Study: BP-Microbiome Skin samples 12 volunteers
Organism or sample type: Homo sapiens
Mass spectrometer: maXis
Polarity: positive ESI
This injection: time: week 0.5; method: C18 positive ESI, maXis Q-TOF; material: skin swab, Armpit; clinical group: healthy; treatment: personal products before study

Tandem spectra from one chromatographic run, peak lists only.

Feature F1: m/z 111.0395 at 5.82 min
| m/z | rel. int. |
|---|---|
| 79.020 | 446 |
| 87.002 | 500 |
| 88.022 | 380 |
| 92.988 | 433 |
| 96.011 | 373 |
| 99.015 | 999 |
| 99.857 | 200 |
| 100.034 | 466 |
| 104.864 | 226 |

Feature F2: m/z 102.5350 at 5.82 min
| m/z | rel. int. |
|---|---|
| 79.019 | 385 |
| 88.024 | 999 |
| 91.021 | 446 |
| 97.028 | 385 |

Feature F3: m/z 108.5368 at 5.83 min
| m/z | rel. int. |
|---|---|
| 87.007 | 506 |
| 97.513 | 453 |
| 98.511 | 999 |
| 99.325 | 153 |
| 99.533 | 320 |
| 100.525 | 120 |

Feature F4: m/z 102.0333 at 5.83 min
| m/z | rel. int. |
|---|---|
| 79.016 | 999 |
| 88.021 | 389 |
| 97.029 | 738 |

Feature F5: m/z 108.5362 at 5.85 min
| m/z | rel. int. |
|---|---|
| 81.486 | 35 |
| 87.254 | 93 |
| 90.003 | 343 |
| 97.034 | 418 |
| 97.513 | 302 |
| 98.513 | 999 |

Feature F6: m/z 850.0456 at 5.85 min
| m/z | rel. int. |
|---|---|
| 133.086 | 365 |
| 178.113 | 401 |
| 226.984 | 438 |
| 236.960 | 387 |
| 237.143 | 335 |
| 283.151 | 357 |
| 348.971 | 379 |
| 458.959 | 445 |
| 563.965 | 379 |
| 564.073 | 357 |
| 597.253 | 365 |
| 644.929 | 423 |
| 678.058 | 372 |
| 711.083 | 372 |
| 733.452 | 372 |
| 741.669 | 365 |
| 808.006 | 999 |
| 808.995 | 379 |

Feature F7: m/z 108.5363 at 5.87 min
| m/z | rel. int. |
|---|---|
| 87.005 | 654 |
| 96.011 | 466 |
| 97.516 | 308 |
| 98.513 | 999 |

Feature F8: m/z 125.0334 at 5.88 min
| m/z | rel. int. |
|---|---|
| 88.026 | 784 |
| 92.523 | 999 |

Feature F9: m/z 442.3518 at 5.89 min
| m/z | rel. int. |
|---|---|
| 124.072 | 165 |
| 153.084 | 199 |
| 171.178 | 219 |
| 222.027 | 182 |
| 254.990 | 105 |
| 263.126 | 159 |
| 293.715 | 165 |
| 331.909 | 145 |
| 365.312 | 100 |
| 367.950 | 145 |
| 371.156 | 100 |
| 399.223 | 194 |
| 415.180 | 120 |
| 421.083 | 105 |
| 423.325 | 128 |
| 425.252 | 140 |
| 440.334 | 120 |
| 442.353 | 999 |

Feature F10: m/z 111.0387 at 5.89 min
| m/z | rel. int. |
|---|---|
| 77.996 | 678 |
| 88.026 | 609 |
| 97.031 | 999 |
| 98.919 | 69 |
| 102.034 | 735 |
| 106.016 | 827 |

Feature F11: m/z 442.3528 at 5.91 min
| m/z | rel. int. |
|---|---|
| 85.030 | 81 |
| 97.099 | 68 |
| 136.072 | 75 |
| 140.071 | 83 |
| 226.993 | 71 |
| 236.085 | 71 |
| 261.118 | 81 |
| 271.201 | 62 |
| 309.201 | 73 |
| 358.859 | 69 |
| 386.001 | 71 |
| 405.144 | 59 |
| 405.260 | 109 |
| 409.248 | 68 |
| 417.245 | 90 |
| 427.422 | 69 |
| 440.399 | 65 |
| 442.352 | 999 |

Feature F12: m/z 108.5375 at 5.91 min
| m/z | rel. int. |
|---|---|
| 97.513 | 455 |
| 98.514 | 999 |
| 98.793 | 211 |
| 105.762 | 268 |

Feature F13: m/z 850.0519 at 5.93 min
| m/z | rel. int. |
|---|---|
| 143.108 | 655 |
| 228.216 | 573 |
| 274.956 | 483 |
| 285.303 | 647 |
| 325.192 | 663 |
| 359.160 | 434 |
| 564.961 | 524 |
| 580.604 | 639 |
| 655.961 | 401 |
| 675.982 | 401 |
| 685.325 | 434 |
| 798.807 | 434 |
| 808.000 | 999 |
| 809.000 | 573 |
| 821.075 | 557 |
| 847.198 | 410 |
| 847.514 | 426 |
| 850.051 | 991 |

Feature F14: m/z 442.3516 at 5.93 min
| m/z | rel. int. |
|---|---|
| 85.031 | 120 |
| 103.040 | 102 |
| 118.092 | 103 |
| 143.099 | 92 |
| 145.046 | 132 |
| 171.996 | 107 |
| 175.138 | 102 |
| 204.127 | 83 |
| 205.151 | 90 |
| 222.973 | 109 |
| 298.903 | 122 |
| 363.313 | 88 |
| 366.023 | 154 |
| 383.295 | 96 |
| 398.223 | 102 |
| 402.464 | 98 |
| 426.145 | 92 |
| 442.353 | 999 |

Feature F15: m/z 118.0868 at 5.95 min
| m/z | rel. int. |
|---|---|
| 118.087 | 999 |

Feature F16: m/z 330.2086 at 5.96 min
| m/z | rel. int. |
|---|---|
| 145.106 | 320 |
| 149.061 | 999 |
| 161.131 | 464 |
| 216.923 | 368 |
| 270.857 | 272 |
| 286.886 | 280 |
| 306.860 | 431 |

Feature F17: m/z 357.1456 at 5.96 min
| m/z | rel. int. |
|---|---|
| 140.073 | 211 |
| 153.089 | 485 |
| 163.070 | 91 |
| 171.113 | 429 |
| 192.066 | 232 |
| 214.142 | 295 |
| 220.941 | 387 |
| 276.289 | 260 |
| 277.096 | 366 |
| 279.277 | 70 |
| 323.252 | 380 |
| 328.398 | 267 |
| 332.300 | 246 |
| 341.153 | 317 |
| 350.320 | 246 |
| 355.144 | 246 |
| 355.230 | 274 |
| 357.148 | 999 |

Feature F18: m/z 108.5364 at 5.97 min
| m/z | rel. int. |
|---|---|
| 89.506 | 426 |
| 98.016 | 512 |
| 98.513 | 999 |

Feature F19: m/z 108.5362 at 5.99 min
| m/z | rel. int. |
|---|---|
| 90.947 | 197 |
| 92.647 | 208 |
| 98.511 | 999 |

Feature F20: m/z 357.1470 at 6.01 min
| m/z | rel. int. |
|---|---|
| 113.077 | 612 |
| 163.078 | 603 |
| 189.973 | 551 |
| 213.137 | 456 |
| 227.131 | 362 |
| 299.157 | 301 |
| 299.267 | 86 |
| 333.298 | 413 |
| 335.198 | 517 |
| 343.235 | 405 |
| 351.303 | 491 |
| 355.275 | 164 |
| 357.144 | 999 |

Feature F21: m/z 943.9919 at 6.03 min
| m/z | rel. int. |
|---|---|
| 125.062 | 443 |
| 140.070 | 411 |
| 226.963 | 483 |
| 227.229 | 564 |
| 295.031 | 379 |
| 359.134 | 524 |
| 365.263 | 435 |
| 382.159 | 354 |
| 410.092 | 467 |
| 487.046 | 370 |
| 514.130 | 387 |
| 533.255 | 411 |
| 618.192 | 387 |
| 687.319 | 508 |
| 690.773 | 362 |
| 756.796 | 387 |
| 862.471 | 419 |
| 943.992 | 999 |

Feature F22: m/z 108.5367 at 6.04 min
| m/z | rel. int. |
|---|---|
| 89.510 | 413 |
| 90.948 | 385 |
| 97.513 | 999 |
| 98.510 | 703 |
| 99.054 | 128 |

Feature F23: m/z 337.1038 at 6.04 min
| m/z | rel. int. |
|---|---|
| 123.118 | 364 |
| 129.075 | 441 |
| 149.094 | 302 |
| 188.103 | 318 |
| 194.002 | 302 |
| 234.959 | 248 |
| 296.803 | 46 |
| 318.307 | 511 |
| 321.011 | 232 |
| 335.161 | 279 |
| 335.231 | 263 |
| 337.103 | 999 |

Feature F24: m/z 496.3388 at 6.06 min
| m/z | rel. int. |
|---|---|
| 99.119 | 216 |
| 104.105 | 197 |
| 104.120 | 272 |
| 105.070 | 212 |
| 153.064 | 166 |
| 184.072 | 678 |
| 205.011 | 163 |
| 209.950 | 212 |
| 258.120 | 242 |
| 349.037 | 197 |
| 357.136 | 216 |
| 357.162 | 246 |
| 425.118 | 159 |
| 439.165 | 242 |
| 441.780 | 197 |
| 452.961 | 322 |
| 490.200 | 159 |
| 496.333 | 999 |

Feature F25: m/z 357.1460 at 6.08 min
| m/z | rel. int. |
|---|---|
| 121.101 | 327 |
| 183.214 | 244 |
| 207.203 | 288 |
| 209.087 | 307 |
| 246.244 | 258 |
| 272.151 | 351 |
| 288.919 | 180 |
| 295.188 | 278 |
| 296.286 | 234 |
| 316.942 | 122 |
| 323.238 | 161 |
| 335.212 | 156 |
| 339.224 | 185 |
| 341.249 | 224 |
| 353.097 | 175 |
| 355.136 | 127 |
| 355.245 | 161 |
| 357.146 | 999 |

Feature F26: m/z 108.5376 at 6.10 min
| m/z | rel. int. |
|---|---|
| 87.005 | 999 |
| 88.024 | 878 |
| 90.950 | 661 |
| 100.121 | 716 |

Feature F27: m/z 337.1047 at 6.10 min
| m/z | rel. int. |
|---|---|
| 133.086 | 364 |
| 135.005 | 329 |
| 195.103 | 294 |
| 227.124 | 323 |
| 232.025 | 260 |
| 278.192 | 271 |
| 284.169 | 323 |
| 295.219 | 191 |
| 307.013 | 214 |
| 333.083 | 243 |
| 335.162 | 87 |
| 335.205 | 196 |
| 337.103 | 999 |

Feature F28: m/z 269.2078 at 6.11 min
| m/z | rel. int. |
|---|---|
| 80.947 | 141 |
| 90.984 | 215 |
| 95.082 | 193 |
| 95.857 | 60 |
| 125.031 | 109 |
| 140.071 | 197 |
| 210.905 | 134 |
| 235.200 | 74 |
| 250.930 | 134 |
| 251.204 | 193 |
| 269.207 | 999 |

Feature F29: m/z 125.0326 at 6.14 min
| m/z | rel. int. |
|---|---|
| 98.061 | 999 |
| 107.948 | 661 |
| 125.029 | 938 |

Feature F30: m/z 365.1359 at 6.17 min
| m/z | rel. int. |
|---|---|
| 180.178 | 113 |
| 226.947 | 999 |
| 235.188 | 980 |
| 291.243 | 980 |
| 295.048 | 735 |
| 363.001 | 434 |
| 363.206 | 924 |

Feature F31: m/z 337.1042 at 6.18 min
| m/z | rel. int. |
|---|---|
| 129.127 | 234 |
| 202.839 | 223 |
| 225.130 | 80 |
| 255.215 | 282 |
| 280.884 | 186 |
| 321.317 | 234 |
| 335.216 | 117 |
| 335.303 | 213 |
| 337.103 | 999 |

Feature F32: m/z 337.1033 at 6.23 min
| m/z | rel. int. |
|---|---|
| 255.066 | 50 |
| 261.899 | 388 |
| 275.193 | 149 |
| 294.874 | 380 |
| 311.803 | 355 |
| 319.077 | 305 |
| 335.220 | 413 |
| 335.344 | 388 |
| 337.105 | 999 |

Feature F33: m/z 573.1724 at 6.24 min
| m/z | rel. int. |
|---|---|
| 133.086 | 233 |
| 137.136 | 195 |
| 140.073 | 135 |
| 146.092 | 192 |
| 147.119 | 146 |
| 312.014 | 138 |
| 317.197 | 129 |
| 325.192 | 152 |
| 371.173 | 235 |
| 381.095 | 144 |
| 421.936 | 158 |
| 456.326 | 149 |
| 464.272 | 132 |
| 503.075 | 161 |
| 512.239 | 129 |
| 569.008 | 152 |
| 570.868 | 166 |
| 573.172 | 999 |

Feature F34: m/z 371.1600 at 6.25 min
| m/z | rel. int. |
|---|---|
| 90.979 | 343 |
| 97.105 | 999 |
| 107.072 | 801 |
| 181.081 | 381 |
| 203.182 | 359 |
| 204.985 | 46 |
| 231.114 | 275 |
| 296.262 | 114 |
| 315.154 | 541 |
| 345.843 | 427 |
| 351.195 | 244 |
| 367.222 | 282 |
| 369.098 | 191 |
| 369.152 | 191 |
| 371.161 | 747 |

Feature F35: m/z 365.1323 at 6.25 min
| m/z | rel. int. |
|---|---|
| 141.089 | 172 |
| 172.131 | 144 |
| 176.031 | 109 |
| 187.006 | 190 |
| 193.054 | 138 |
| 233.961 | 132 |
| 234.939 | 204 |
| 264.082 | 132 |
| 276.702 | 83 |
| 319.894 | 158 |
| 324.035 | 118 |
| 325.106 | 132 |
| 327.192 | 109 |
| 330.201 | 158 |
| 345.204 | 57 |
| 346.875 | 158 |
| 351.228 | 192 |
| 365.134 | 999 |

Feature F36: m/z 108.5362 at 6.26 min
| m/z | rel. int. |
|---|---|
| 89.943 | 435 |
| 98.512 | 999 |
| 98.670 | 194 |

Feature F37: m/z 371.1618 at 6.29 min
| m/z | rel. int. |
|---|---|
| 90.990 | 134 |
| 125.131 | 113 |
| 239.134 | 82 |
| 242.113 | 141 |
| 268.259 | 98 |
| 271.158 | 105 |
| 286.133 | 139 |
| 313.107 | 74 |
| 316.214 | 116 |
| 328.207 | 247 |
| 337.316 | 67 |
| 347.198 | 149 |
| 352.235 | 116 |
| 371.161 | 999 |

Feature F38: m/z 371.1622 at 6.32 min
| m/z | rel. int. |
|---|---|
| 120.101 | 132 |
| 168.151 | 73 |
| 193.084 | 103 |
| 268.275 | 151 |
| 269.266 | 122 |
| 291.162 | 117 |
| 314.174 | 125 |
| 329.190 | 93 |
| 346.215 | 132 |
| 353.273 | 134 |
| 365.258 | 88 |
| 369.140 | 64 |
| 369.175 | 98 |
| 371.163 | 999 |

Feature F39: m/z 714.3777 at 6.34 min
| m/z | rel. int. |
|---|---|
| 133.085 | 234 |
| 244.951 | 195 |
| 261.102 | 214 |
| 282.238 | 258 |
| 293.265 | 385 |
| 349.182 | 195 |
| 355.222 | 195 |
| 359.171 | 253 |
| 365.133 | 229 |
| 371.162 | 999 |
| 372.167 | 351 |
| 373.154 | 210 |
| 389.184 | 307 |
| 443.776 | 273 |
| 591.301 | 210 |
| 612.432 | 219 |
| 616.285 | 200 |
| 669.116 | 200 |

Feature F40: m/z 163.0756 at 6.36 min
| m/z | rel. int. |
|---|---|
| 90.998 | 143 |
| 104.045 | 252 |
| 105.032 | 999 |
| 106.040 | 489 |
| 106.104 | 110 |
| 116.072 | 88 |
| 128.849 | 258 |
| 131.027 | 423 |
| 163.072 | 950 |

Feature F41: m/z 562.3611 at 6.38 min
| m/z | rel. int. |
|---|---|
| 89.060 | 999 |
| 90.078 | 605 |
| 129.080 | 553 |
| 154.096 | 507 |
| 177.108 | 538 |
| 283.173 | 681 |
| 291.016 | 439 |
| 364.222 | 492 |
| 465.378 | 833 |
| 482.403 | 726 |
| 486.747 | 484 |
| 521.453 | 447 |
| 540.134 | 469 |
| 555.634 | 560 |
| 556.093 | 469 |
| 557.345 | 538 |
| 558.703 | 500 |
| 562.369 | 492 |

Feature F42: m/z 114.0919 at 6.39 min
| m/z | rel. int. |
|---|---|
| 90.946 | 127 |
| 114.091 | 999 |

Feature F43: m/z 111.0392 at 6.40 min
| m/z | rel. int. |
|---|---|
| 87.004 | 472 |
| 88.023 | 755 |
| 89.023 | 299 |
| 97.005 | 98 |
| 97.028 | 999 |
| 99.014 | 934 |

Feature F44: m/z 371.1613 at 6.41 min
| m/z | rel. int. |
|---|---|
| 132.076 | 524 |
| 197.158 | 524 |
| 282.914 | 344 |
| 286.846 | 434 |
| 289.154 | 385 |
| 323.266 | 352 |
| 327.857 | 442 |
| 331.054 | 237 |
| 349.706 | 426 |
| 353.056 | 418 |
| 363.892 | 131 |
| 365.016 | 246 |
| 369.148 | 279 |
| 371.163 | 999 |

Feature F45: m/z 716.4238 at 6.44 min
| m/z | rel. int. |
|---|---|
| 89.060 | 144 |
| 117.094 | 137 |
| 146.094 | 164 |
| 209.119 | 135 |
| 238.925 | 128 |
| 267.182 | 141 |
| 289.177 | 133 |
| 292.235 | 115 |
| 310.930 | 106 |
| 371.161 | 999 |
| 371.232 | 172 |
| 372.160 | 168 |
| 373.168 | 119 |
| 388.786 | 144 |
| 389.975 | 153 |
| 619.437 | 281 |
| 682.460 | 108 |
| 713.959 | 122 |

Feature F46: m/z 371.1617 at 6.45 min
| m/z | rel. int. |
|---|---|
| 101.891 | 45 |
| 111.119 | 225 |
| 114.995 | 27 |
| 139.110 | 175 |
| 257.051 | 153 |
| 259.911 | 279 |
| 263.236 | 203 |
| 268.262 | 140 |
| 337.213 | 162 |
| 354.193 | 130 |
| 371.164 | 999 |

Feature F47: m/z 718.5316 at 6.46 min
| m/z | rel. int. |
|---|---|
| 177.127 | 305 |
| 211.023 | 271 |
| 235.166 | 295 |
| 371.094 | 266 |
| 371.166 | 999 |
| 372.165 | 418 |
| 505.226 | 325 |
| 512.783 | 280 |
| 619.436 | 950 |
| 620.443 | 782 |
| 621.452 | 236 |
| 635.667 | 246 |
| 636.093 | 241 |
| 667.492 | 256 |
| 683.358 | 246 |
| 692.393 | 241 |
| 702.863 | 246 |
| 718.522 | 226 |

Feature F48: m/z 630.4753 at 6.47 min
| m/z | rel. int. |
|---|---|
| 113.068 | 225 |
| 125.097 | 189 |
| 131.073 | 165 |
| 133.087 | 212 |
| 155.178 | 218 |
| 247.206 | 172 |
| 287.265 | 235 |
| 331.192 | 182 |
| 339.294 | 199 |
| 424.807 | 165 |
| 531.377 | 212 |
| 532.382 | 268 |
| 547.822 | 195 |
| 613.451 | 189 |
| 614.441 | 278 |
| 622.340 | 202 |
| 627.349 | 189 |
| 630.475 | 999 |

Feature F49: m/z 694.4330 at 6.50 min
| m/z | rel. int. |
|---|---|
| 117.098 | 359 |
| 171.102 | 453 |
| 177.109 | 460 |
| 209.119 | 323 |
| 255.085 | 331 |
| 257.992 | 374 |
| 371.179 | 338 |
| 372.168 | 323 |
| 407.323 | 417 |
| 412.834 | 338 |
| 426.977 | 316 |
| 443.299 | 359 |
| 487.234 | 525 |
| 598.749 | 388 |
| 603.184 | 316 |
| 614.480 | 999 |
| 676.397 | 410 |
| 690.423 | 518 |

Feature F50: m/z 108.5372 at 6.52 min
| m/z | rel. int. |
|---|---|
| 98.020 | 202 |
| 98.513 | 999 |

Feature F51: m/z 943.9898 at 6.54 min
| m/z | rel. int. |
|---|---|
| 87.978 | 175 |
| 145.029 | 190 |
| 226.947 | 136 |
| 227.127 | 181 |
| 272.961 | 187 |
| 281.061 | 160 |
| 305.183 | 178 |
| 353.190 | 151 |
| 539.266 | 157 |
| 640.769 | 184 |
| 676.060 | 163 |
| 689.294 | 125 |
| 701.735 | 127 |
| 743.217 | 130 |
| 799.316 | 130 |
| 873.099 | 175 |
| 941.371 | 225 |
| 943.992 | 999 |

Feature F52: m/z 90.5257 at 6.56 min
| m/z | rel. int. |
|---|---|
| 88.021 | 999 |
| 88.530 | 445 |

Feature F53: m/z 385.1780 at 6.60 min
| m/z | rel. int. |
|---|---|
| 116.066 | 171 |
| 163.073 | 252 |
| 164.934 | 239 |
| 245.123 | 243 |
| 256.971 | 67 |
| 258.788 | 198 |
| 288.870 | 180 |
| 360.231 | 248 |
| 385.176 | 999 |

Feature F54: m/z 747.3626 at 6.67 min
| m/z | rel. int. |
|---|---|
| 80.053 | 199 |
| 89.059 | 199 |
| 124.079 | 227 |
| 177.110 | 227 |
| 208.117 | 244 |
| 232.122 | 213 |
| 243.156 | 206 |
| 297.176 | 227 |
| 309.291 | 216 |
| 311.288 | 206 |
| 363.192 | 213 |
| 365.182 | 199 |
| 385.173 | 999 |
| 386.177 | 752 |
| 403.198 | 230 |
| 593.331 | 203 |
| 636.384 | 261 |
| 747.364 | 583 |

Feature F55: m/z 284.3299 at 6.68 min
| m/z | rel. int. |
|---|---|
| 99.115 | 163 |
| 114.885 | 107 |
| 121.108 | 172 |
| 123.115 | 107 |
| 127.149 | 139 |
| 154.991 | 169 |
| 200.173 | 130 |
| 222.896 | 139 |
| 243.023 | 119 |
| 247.241 | 166 |
| 261.250 | 151 |
| 284.331 | 999 |

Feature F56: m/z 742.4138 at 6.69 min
| m/z | rel. int. |
|---|---|
| 89.057 | 100 |
| 133.086 | 199 |
| 177.112 | 132 |
| 191.070 | 97 |
| 219.128 | 97 |
| 243.150 | 110 |
| 262.134 | 99 |
| 267.124 | 102 |
| 311.301 | 102 |
| 346.206 | 110 |
| 385.177 | 999 |
| 385.240 | 110 |
| 386.181 | 336 |
| 387.236 | 104 |
| 403.185 | 151 |
| 410.298 | 102 |
| 546.734 | 135 |
| 738.808 | 105 |

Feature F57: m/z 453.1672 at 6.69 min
| m/z | rel. int. |
|---|---|
| 222.964 | 264 |
| 223.998 | 423 |
| 241.980 | 270 |
| 277.010 | 319 |
| 341.241 | 435 |
| 357.226 | 257 |
| 379.157 | 251 |
| 381.200 | 398 |
| 385.178 | 484 |
| 397.157 | 484 |
| 398.191 | 306 |
| 398.271 | 300 |
| 415.181 | 300 |
| 433.192 | 999 |
| 434.190 | 472 |
| 434.300 | 368 |
| 445.230 | 435 |
| 451.198 | 901 |

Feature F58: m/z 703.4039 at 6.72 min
| m/z | rel. int. |
|---|---|
| 113.057 | 383 |
| 133.086 | 999 |
| 149.098 | 363 |
| 177.120 | 532 |
| 211.200 | 415 |
| 215.121 | 448 |
| 219.119 | 344 |
| 221.142 | 525 |
| 228.204 | 344 |
| 245.135 | 415 |
| 255.238 | 344 |
| 343.253 | 396 |
| 363.194 | 700 |
| 382.202 | 525 |
| 385.177 | 500 |
| 409.505 | 396 |
| 423.285 | 409 |
| 463.159 | 525 |

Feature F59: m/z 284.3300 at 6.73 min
| m/z | rel. int. |
|---|---|
| 139.110 | 137 |
| 217.926 | 176 |
| 247.241 | 129 |
| 265.254 | 148 |
| 267.140 | 69 |
| 284.332 | 999 |

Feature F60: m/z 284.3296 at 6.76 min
| m/z | rel. int. |
|---|---|
| 80.951 | 381 |
| 115.072 | 200 |
| 135.118 | 135 |
| 163.037 | 344 |
| 163.144 | 190 |
| 164.972 | 237 |
| 165.164 | 70 |
| 171.141 | 88 |
| 177.159 | 218 |
| 181.159 | 232 |
| 194.077 | 260 |
| 221.222 | 256 |
| 232.198 | 242 |
| 241.214 | 265 |
| 265.253 | 288 |
| 266.978 | 70 |
| 282.255 | 163 |
| 284.332 | 999 |

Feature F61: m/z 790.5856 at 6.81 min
| m/z | rel. int. |
|---|---|
| 177.114 | 999 |
| 199.114 | 601 |
| 221.136 | 451 |
| 256.147 | 601 |
| 261.157 | 513 |
| 311.290 | 672 |
| 312.295 | 539 |
| 353.224 | 451 |
| 367.138 | 469 |
| 414.383 | 460 |
| 415.185 | 566 |
| 483.175 | 442 |
| 562.063 | 477 |
| 655.788 | 469 |
| 690.408 | 407 |
| 730.666 | 416 |
| 747.918 | 407 |
| 775.803 | 919 |

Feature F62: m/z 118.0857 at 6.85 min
| m/z | rel. int. |
|---|---|
| 118.085 | 999 |

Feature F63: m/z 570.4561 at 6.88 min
| m/z | rel. int. |
|---|---|
| 90.981 | 297 |
| 120.987 | 220 |
| 133.086 | 320 |
| 134.090 | 252 |
| 177.110 | 387 |
| 240.880 | 211 |
| 305.190 | 239 |
| 315.186 | 274 |
| 322.920 | 211 |
| 334.154 | 230 |
| 371.030 | 211 |
| 385.181 | 198 |
| 387.165 | 261 |
| 399.188 | 220 |
| 455.172 | 243 |
| 553.434 | 230 |
| 567.444 | 239 |
| 570.456 | 999 |

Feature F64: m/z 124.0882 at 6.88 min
| m/z | rel. int. |
|---|---|
| 88.021 | 415 |
| 91.055 | 457 |
| 124.091 | 999 |

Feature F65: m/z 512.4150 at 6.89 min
| m/z | rel. int. |
|---|---|
| 85.111 | 379 |
| 89.060 | 599 |
| 117.090 | 420 |
| 171.204 | 503 |
| 208.054 | 413 |
| 263.914 | 344 |
| 264.922 | 420 |
| 313.195 | 358 |
| 329.090 | 338 |
| 352.825 | 303 |
| 382.342 | 538 |
| 411.107 | 372 |
| 451.355 | 310 |
| 452.656 | 303 |
| 494.364 | 331 |
| 495.329 | 620 |
| 495.394 | 999 |
| 512.409 | 985 |

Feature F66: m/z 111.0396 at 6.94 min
| m/z | rel. int. |
|---|---|
| 90.524 | 999 |
| 96.514 | 491 |
| 98.513 | 790 |
| 99.513 | 408 |
| 99.531 | 483 |
| 109.513 | 582 |

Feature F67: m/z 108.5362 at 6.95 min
| m/z | rel. int. |
|---|---|
| 87.003 | 999 |
| 88.022 | 140 |
| 98.513 | 685 |
| 100.059 | 314 |

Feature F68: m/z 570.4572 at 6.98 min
| m/z | rel. int. |
|---|---|
| 89.057 | 361 |
| 124.077 | 412 |
| 133.083 | 254 |
| 190.126 | 384 |
| 195.137 | 265 |
| 212.215 | 305 |
| 271.253 | 344 |
| 283.265 | 344 |
| 300.913 | 333 |
| 302.149 | 277 |
| 368.125 | 293 |
| 374.896 | 327 |
| 383.202 | 265 |
| 553.429 | 660 |
| 554.188 | 271 |
| 554.424 | 310 |
| 555.719 | 293 |
| 570.451 | 999 |

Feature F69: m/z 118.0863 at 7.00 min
| m/z | rel. int. |
|---|---|
| 99.044 | 215 |
| 107.019 | 305 |
| 118.088 | 999 |

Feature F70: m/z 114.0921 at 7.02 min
| m/z | rel. int. |
|---|---|
| 79.915 | 375 |
| 114.091 | 999 |

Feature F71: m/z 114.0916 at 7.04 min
| m/z | rel. int. |
|---|---|
| 114.092 | 999 |

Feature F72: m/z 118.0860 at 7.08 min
| m/z | rel. int. |
|---|---|
| 116.523 | 149 |
| 118.086 | 999 |

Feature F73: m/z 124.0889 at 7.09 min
| m/z | rel. int. |
|---|---|
| 91.032 | 878 |
| 124.087 | 999 |

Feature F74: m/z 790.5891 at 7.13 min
| m/z | rel. int. |
|---|---|
| 133.083 | 380 |
| 148.827 | 313 |
| 178.124 | 392 |
| 241.065 | 319 |
| 256.159 | 484 |
| 283.168 | 313 |
| 309.194 | 355 |
| 311.303 | 276 |
| 315.147 | 392 |
| 369.801 | 294 |
| 421.079 | 276 |
| 504.860 | 398 |
| 545.308 | 306 |
| 602.364 | 276 |
| 666.055 | 325 |
| 729.291 | 398 |
| 790.586 | 349 |
| 790.597 | 999 |
